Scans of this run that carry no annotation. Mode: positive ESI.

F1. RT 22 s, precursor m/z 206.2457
strong (>30%): 96.922 97.969 102.052 159.016 161.001 170.115 177.043 189.136 190.960 199.851

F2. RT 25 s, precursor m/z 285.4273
strong (>30%): 110.974 131.002 149.026 182.856 188.966 200.029 203.130 247.242 254.248 267.069

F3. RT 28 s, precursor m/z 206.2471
strong (>30%): 120.081 121.873 129.115 151.071 159.101 161.006 186.952 188.133

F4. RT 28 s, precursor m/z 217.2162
strong (>30%): 138.998 156.935 157.084 173.121 175.060 176.118 183.101 199.129 200.079 201.080

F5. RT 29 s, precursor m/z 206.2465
strong (>30%): 107.954 128.936 145.002 154.915 158.091 160.026 160.061 186.110 186.961 204.116

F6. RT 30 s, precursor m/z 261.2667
strong (>30%): 135.097 167.066 198.125 199.095 201.116 214.102 221.028 231.059 245.141 259.136

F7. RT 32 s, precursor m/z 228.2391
strong (>30%): 125.133 137.933 142.963 144.923 151.105 163.938 166.953 181.047 183.037 208.055

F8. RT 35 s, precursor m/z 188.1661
strong (>30%): 105.980 113.926 115.061 142.982 145.952 147.072 148.965 149.962 156.064 184.118

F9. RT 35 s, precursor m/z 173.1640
strong (>30%): 87.958 150.011 155.106 156.004 158.004 158.114

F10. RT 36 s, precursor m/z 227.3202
strong (>30%): 116.070 120.950 126.065 145.923 167.023 167.110 173.928 186.988 200.973 216.134

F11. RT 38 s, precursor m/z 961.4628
strong (>30%): 383.942 476.947 615.840 737.892 738.892 750.714 752.438 794.704 854.786 903.735

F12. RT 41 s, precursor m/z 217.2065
strong (>30%): 77.945 94.917 155.106 157.087 164.020 177.003 188.952 200.096 202.066 215.017

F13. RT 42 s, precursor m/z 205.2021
strong (>30%): 188.068
medium (5-30%): 128.940 139.036 144.082 146.062 159.094 178.053 186.953 188.096 203.096

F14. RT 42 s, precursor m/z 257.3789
strong (>30%): 111.978 140.068 159.860 160.827 196.987 200.984 223.045
medium (5-30%): 151.041

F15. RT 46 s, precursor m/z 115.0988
strong (>30%): 87.973

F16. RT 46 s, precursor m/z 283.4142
strong (>30%): 85.995 128.986 131.105 156.024 205.976 247.235 251.098 265.880 268.143 281.201

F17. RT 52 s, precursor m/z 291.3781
strong (>30%): 83.082 140.120 142.120 146.118 157.082 160.132 163.971 185.920 189.130 273.216

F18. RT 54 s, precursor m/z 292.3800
strong (>30%): 101.059 102.104 145.033 160.134 180.892 219.092 220.015 245.137 273.216 274.218

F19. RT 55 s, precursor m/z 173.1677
strong (>30%): 99.069 100.991 112.955 113.057 114.999 130.959 135.081 138.024 150.009 156.103

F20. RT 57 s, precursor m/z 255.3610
strong (>30%): 102.950 109.115 148.955 166.083 170.055 194.006 215.108 237.184 238.132 239.145

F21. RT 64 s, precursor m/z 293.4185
strong (>30%): 143.126 160.131 161.134 178.931 200.017 235.047 259.014 275.217 276.073 291.224

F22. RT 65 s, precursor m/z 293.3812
strong (>30%): 160.131
medium (5-30%): 107.087 112.092 142.124 161.138 161.993 185.023 219.169 246.954 273.215

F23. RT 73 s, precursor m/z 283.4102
strong (>30%): 111.117 125.093 129.085 158.076 164.985 183.056 214.883 219.242 247.132 265.254

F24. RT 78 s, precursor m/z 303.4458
strong (>30%): 183.096 194.954 209.046 212.005 221.031 227.194 245.075 270.913 285.275
medium (5-30%): 144.968

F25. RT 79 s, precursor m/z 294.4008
strong (>30%): 118.116 142.122 156.942 160.136 235.880 273.869 274.218
medium (5-30%): 169.923 205.086 235.099

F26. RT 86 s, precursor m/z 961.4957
strong (>30%): 697.064 738.335 797.185 803.811 808.874 866.144 898.801 959.969
medium (5-30%): 455.110 903.891

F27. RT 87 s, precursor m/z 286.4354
strong (>30%): 107.083 144.100 193.127 225.019 243.237 263.000 267.235 268.162 284.185 284.262

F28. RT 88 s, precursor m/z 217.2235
strong (>30%): 131.968 136.916 146.058 164.089 165.970 174.989 179.943 194.002 197.037 200.107

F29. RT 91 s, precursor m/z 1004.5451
strong (>30%): 646.957 943.983
medium (5-30%): 113.017 405.793 500.879 545.764 558.711 740.830 944.044 945.053

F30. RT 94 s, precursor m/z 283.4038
strong (>30%): 130.996 192.792 239.220 244.991 259.950 263.950 265.108 265.157 265.250 281.131

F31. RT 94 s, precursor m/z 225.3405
strong (>30%): 111.968 112.951 117.960 128.940 155.969 172.979 182.125 185.993 199.005 223.092

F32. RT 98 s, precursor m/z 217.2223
strong (>30%): 128.981 131.926 157.052 161.993 186.926 197.952 214.024

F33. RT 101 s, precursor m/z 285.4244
strong (>30%): 97.063 117.091 146.971 148.987 166.987 194.000 216.745 221.030 223.089 230.212

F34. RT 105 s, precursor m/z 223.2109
strong (>30%): 98.968 135.945 160.989 179.045 182.980 192.133 195.140 198.986 201.972 207.983

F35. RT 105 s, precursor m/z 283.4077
strong (>30%): 135.118 166.987 181.080 221.029 223.089 223.113 225.103 227.188 248.988 259.886

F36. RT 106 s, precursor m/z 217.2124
strong (>30%): 138.921 140.080 155.091 174.984 176.932 184.104 208.124

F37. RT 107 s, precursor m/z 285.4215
strong (>30%): 129.042 131.007 135.115 136.063 154.133 208.974 211.007 233.090 247.236 283.165

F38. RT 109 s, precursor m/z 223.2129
strong (>30%): 111.983 141.956 143.959 152.964 174.001 175.026 177.005 189.993 201.097 207.971

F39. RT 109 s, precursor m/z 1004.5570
strong (>30%): 153.048 768.802 822.376 943.835 943.992 944.971 945.024 945.995
medium (5-30%): 430.761 669.869

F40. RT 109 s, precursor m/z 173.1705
strong (>30%): 107.083 116.978 139.008 153.124 154.969 158.003

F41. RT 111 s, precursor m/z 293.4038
strong (>30%): 123.042 134.040 139.042 142.116 142.143 160.133 161.057 161.138 257.176 291.083

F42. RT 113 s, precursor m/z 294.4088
strong (>30%): 105.066 126.897 139.041 142.119 160.133 161.133 183.101 209.890 218.886 292.058

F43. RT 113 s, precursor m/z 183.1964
strong (>30%): 141.956
medium (5-30%): 94.938 97.970 113.962 113.977 127.036 143.952 159.965 165.094 181.077

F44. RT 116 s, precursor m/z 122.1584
strong (>30%): 96.883 102.035 105.958 120.009

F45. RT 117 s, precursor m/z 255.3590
strong (>30%): 117.960 122.029 131.002 136.109 193.022 195.916 211.927 236.933 239.149 246.744

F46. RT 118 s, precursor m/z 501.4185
strong (>30%): 138.066 154.064 257.246 271.110 279.765 297.129 373.122 399.926 442.297 456.975

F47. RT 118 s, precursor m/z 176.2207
strong (>30%): 156.098 156.967 158.003 158.114
medium (5-30%): 160.134

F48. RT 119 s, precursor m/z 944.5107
strong (>30%): 224.086 311.148 369.858 381.431 501.148 598.932 599.351 743.779 757.873 767.556

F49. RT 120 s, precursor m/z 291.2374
strong (>30%): 123.043 139.039 160.132 207.064 273.219
medium (5-30%): 111.043 140.044 140.105 142.122 165.061

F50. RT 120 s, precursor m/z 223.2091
strong (>30%): 131.003 136.084 145.959 160.986 164.969 178.006 178.154 182.991 207.037 207.133

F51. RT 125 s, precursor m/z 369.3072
strong (>30%): 153.985 167.066 209.081 220.151 259.293 284.974 298.716 309.049 310.046 342.167

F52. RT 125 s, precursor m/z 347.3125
strong (>30%): 125.060 139.036 185.079
medium (5-30%): 94.037 145.962 153.057 186.078 205.988 225.234 299.084

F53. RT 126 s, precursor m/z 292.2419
strong (>30%): 123.023 138.989 140.044 160.131 165.053 273.215
medium (5-30%): 89.875 109.027 243.765 273.079

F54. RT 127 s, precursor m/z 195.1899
strong (>30%): 92.023 111.052 138.064 146.971 175.068 187.947
medium (5-30%): 110.073

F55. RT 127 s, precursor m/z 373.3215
strong (>30%): 123.045 165.054 173.076 209.086 240.755 247.001 256.137 371.168

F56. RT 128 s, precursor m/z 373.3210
strong (>30%): 114.956 131.050 167.172 184.013 251.140 293.100 309.105 310.001 357.222 371.165

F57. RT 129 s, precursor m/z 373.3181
strong (>30%): 121.064 126.929 153.048 193.991 335.159 353.250 356.011 357.218 369.655 370.141

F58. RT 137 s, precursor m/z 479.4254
strong (>30%): 208.075 209.079 232.028 251.102 263.075 281.101 282.104 317.120 456.095 477.164

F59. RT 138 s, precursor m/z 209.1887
strong (>30%): 111.976 115.054 142.977 172.015 191.064 207.112

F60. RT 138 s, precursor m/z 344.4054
strong (>30%): 107.052 142.065 155.088 166.065 170.050 185.077 189.095 196.178 215.067 327.205

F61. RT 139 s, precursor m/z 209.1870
strong (>30%): 104.049 125.993 133.033 145.035 173.042 179.029 182.048 192.064 194.052 195.054

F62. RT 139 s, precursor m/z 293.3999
strong (>30%): 160.132
medium (5-30%): 75.898 157.099 171.100 175.996 185.080 186.059 219.036 273.109 273.209

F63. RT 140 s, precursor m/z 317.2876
strong (>30%): 194.057 197.081 209.078 251.094 263.090 281.101 315.224
medium (5-30%): 167.070 227.086 253.102

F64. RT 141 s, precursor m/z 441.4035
strong (>30%): 120.020 207.117 215.058 219.078 229.148 268.955 294.119 398.142 399.231 403.196

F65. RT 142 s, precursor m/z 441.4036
strong (>30%): 125.061 214.977 249.971 251.986 284.155 286.949 300.963 360.191 389.196 399.927

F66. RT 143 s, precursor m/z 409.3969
strong (>30%): 160.056 187.983 260.149 283.079 365.144 366.133 368.227 374.122 403.068 407.884

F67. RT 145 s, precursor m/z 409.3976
strong (>30%): 192.997 211.099 247.990 259.037 288.133 326.056 340.014 341.237 344.073 365.140

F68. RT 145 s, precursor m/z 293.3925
strong (>30%): 123.047 123.118 139.033 140.103 160.131 167.087 169.047 237.111 246.995 273.122

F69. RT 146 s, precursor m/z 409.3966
strong (>30%): 102.062 158.965 203.057 256.057 265.131 274.083 321.220 364.061 364.980 380.208

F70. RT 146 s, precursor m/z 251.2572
strong (>30%): 171.944 181.975 189.125 202.952 203.071 206.025 208.066 249.063 249.107

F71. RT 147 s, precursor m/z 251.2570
strong (>30%): 154.200 175.008 179.016 181.221 186.089 190.995 192.964 223.059 226.035 249.261

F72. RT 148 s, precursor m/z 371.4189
strong (>30%): 115.035 116.060 133.085 151.034 177.112 270.079 304.070 369.135 369.166 369.349

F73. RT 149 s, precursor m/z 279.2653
strong (>30%): 144.990 145.119 158.963 189.064 213.922 221.076 239.085 249.151 259.027 259.251

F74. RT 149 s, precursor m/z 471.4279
strong (>30%): 193.074 195.830 224.742 245.081 256.156 265.066 357.338 414.858 456.278 469.170

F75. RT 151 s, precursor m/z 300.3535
strong (>30%): 125.068 154.959 155.815 203.068 230.137 241.151 249.757 253.060 257.246 274.080

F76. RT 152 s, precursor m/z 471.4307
strong (>30%): 156.083 160.071 185.042 281.088 283.160 303.075 392.126 417.838 431.116 441.168

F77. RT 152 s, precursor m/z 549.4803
strong (>30%): 114.032 145.054 173.129 278.983 292.231 325.127 348.030 479.048 492.242 526.986

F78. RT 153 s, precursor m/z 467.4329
strong (>30%): 115.125 143.101 149.006 191.015 201.001 236.009 256.083 283.153 319.148 390.115

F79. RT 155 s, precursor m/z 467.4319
strong (>30%): 125.030 204.096 252.865 263.094 283.143 286.818 383.767 384.219 429.181 430.163

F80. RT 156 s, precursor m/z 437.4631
strong (>30%): 176.937 201.789 228.017 306.073 349.695 367.402 435.183 435.702 435.943 437.461

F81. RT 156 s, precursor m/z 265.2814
strong (>30%): 105.069 115.048 116.058 129.074 154.069 164.908 191.103 194.113 203.142 246.076

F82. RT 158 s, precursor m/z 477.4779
strong (>30%): 133.052 134.058 220.922 239.100 251.130 316.109 325.163 393.009 425.118 474.911

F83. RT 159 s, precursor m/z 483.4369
strong (>30%): 137.062 205.046 225.088 283.120 316.127 367.036 399.099 414.186 429.238 481.228

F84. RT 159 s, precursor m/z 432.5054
strong (>30%): 415.253
medium (5-30%): 133.086 150.050 177.109 189.089 233.080 327.200 327.250 399.195 416.257

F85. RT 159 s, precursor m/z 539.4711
strong (>30%): 89.081 147.082 167.066 174.035 206.125 421.245 477.173 498.482 508.429 513.755

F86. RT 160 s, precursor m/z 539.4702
strong (>30%): 197.775 209.994 240.089 247.010 268.117 375.216 418.224 450.993 491.959 523.133

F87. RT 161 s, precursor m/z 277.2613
strong (>30%): 120.079 169.104 175.145 186.091 221.997 229.908 231.108
medium (5-30%): 173.010 213.041 232.111

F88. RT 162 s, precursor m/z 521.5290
strong (>30%): 117.030 123.080 168.068 181.047 276.248 321.120 329.139 476.274 480.146 480.481

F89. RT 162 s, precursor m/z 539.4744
strong (>30%): 161.992 181.059 196.973 205.026 230.104 316.976 357.142 361.162 367.100 453.121

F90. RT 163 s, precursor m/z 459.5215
strong (>30%): 133.088 164.926 177.121 185.118 202.034 210.048 297.129 409.215 411.138 421.270

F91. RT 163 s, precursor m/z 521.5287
strong (>30%): 156.091 165.089 195.109 197.060 227.158 348.171 355.118 367.207 380.146 400.050

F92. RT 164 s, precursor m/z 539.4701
strong (>30%): 137.019 179.058 219.947 243.092 284.199 371.107 413.056 470.226 477.012 531.894

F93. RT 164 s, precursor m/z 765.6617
strong (>30%): 131.055 193.052 204.033 205.046 393.104 489.984 497.230 593.185 599.458 632.903

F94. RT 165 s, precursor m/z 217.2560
strong (>30%): 96.957 115.057 141.089 144.059 153.073 158.079 171.079 176.985 187.072 202.043

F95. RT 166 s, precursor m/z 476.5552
strong (>30%): 181.050 211.068 309.177 424.187 429.185 434.179 459.274 459.316 460.287
medium (5-30%): 279.126

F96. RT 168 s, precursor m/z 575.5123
strong (>30%): 170.975 226.122 249.123 287.047 291.120 292.089 314.085 506.529 518.234 523.611

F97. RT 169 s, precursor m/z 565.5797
strong (>30%): 147.060 181.045 255.122 282.043 304.147 501.583 563.133
medium (5-30%): 133.063 227.090 239.085

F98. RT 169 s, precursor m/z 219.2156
strong (>30%): 104.090 143.816 145.064 156.061 159.081 174.067 177.009 189.092 191.100 201.108

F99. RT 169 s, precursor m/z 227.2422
strong (>30%): 75.006 81.092 98.132 113.966 126.964 140.995 144.086 169.091 191.152 194.082

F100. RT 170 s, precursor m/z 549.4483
strong (>30%): 99.041 173.094 192.928 203.082 261.139 275.046 295.113 389.114 483.873 526.982

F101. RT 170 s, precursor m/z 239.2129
strong (>30%): 162.086 167.105 170.019 181.085 200.085 211.152 219.108 220.100 223.033 237.104

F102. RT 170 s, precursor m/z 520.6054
strong (>30%): 265.160 503.302 504.308
medium (5-30%): 207.000 222.136 303.086 338.058 371.235 378.914 505.329

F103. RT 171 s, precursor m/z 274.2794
strong (>30%): 129.074 150.053 179.096 181.125 225.142 231.053 231.131 234.907 234.989 240.999

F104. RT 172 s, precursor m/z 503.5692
strong (>30%): 133.086 139.069 175.092 178.117 178.957 186.127 213.160 333.071 415.085 415.263

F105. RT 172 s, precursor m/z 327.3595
strong (>30%): 109.100 194.007 211.076 217.161 229.094 237.126 253.054 275.065 285.283 305.091

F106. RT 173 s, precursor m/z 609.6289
strong (>30%): 133.115 267.150 295.058 441.126 469.148 470.248 517.166 520.111 607.237 608.112

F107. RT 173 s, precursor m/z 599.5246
strong (>30%): 101.007 114.019 199.084 292.072 297.003 299.098 463.070 583.398 596.660 597.701

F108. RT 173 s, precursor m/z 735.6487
strong (>30%): 127.998 191.070 237.010 327.135 361.132 384.211 415.093 417.147 556.517 566.485

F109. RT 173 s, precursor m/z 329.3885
strong (>30%): 94.042 105.073 177.064 196.041 229.058 231.062 251.171 285.072 285.120 286.282

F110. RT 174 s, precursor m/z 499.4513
strong (>30%): 97.028 137.065 151.038 199.060 248.992 333.177 392.134 419.153 433.172 457.252

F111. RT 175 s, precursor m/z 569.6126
strong (>30%): 211.091 253.035 268.124 311.151 321.124 370.073 403.092 431.191 450.149 502.127

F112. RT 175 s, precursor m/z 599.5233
strong (>30%): 137.065 167.066 205.048 269.060 281.109 322.077 419.076 543.062 550.170 597.287

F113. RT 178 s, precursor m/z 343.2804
strong (>30%): 181.048 325.089
medium (5-30%): 131.089 170.993 215.105 267.163 296.091 313.102 332.084 341.094

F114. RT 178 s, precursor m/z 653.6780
strong (>30%): 254.030 259.896 275.125 298.180 307.155 394.189 459.135 476.143 604.188 642.844

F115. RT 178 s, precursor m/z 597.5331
strong (>30%): 214.044 233.077 249.107 311.092 322.952 417.150 435.156 525.991 537.291 543.044

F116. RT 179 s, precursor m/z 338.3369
strong (>30%): 95.081 197.082 219.122 230.107 261.892 267.154 302.110 306.086 327.168 336.183

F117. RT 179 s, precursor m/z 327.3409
strong (>30%): 93.042 111.117 123.043 195.132 230.077 285.278 287.290 295.130 297.099 325.206

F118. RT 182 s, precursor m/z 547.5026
strong (>30%): 137.058 185.167 258.150 271.100 307.152 500.741 519.004 536.945 544.196 545.251

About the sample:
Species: Homo sapiens
MS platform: maXis
This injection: method: electrospray ionization (positive), C18 reverse phase, maXis Impact; extract: ethanol-water (1:1); clinical group: healthy; material: skin swab
Dataset: 3D molecular analysis of skin surface -man -Woman. MS/MS Data
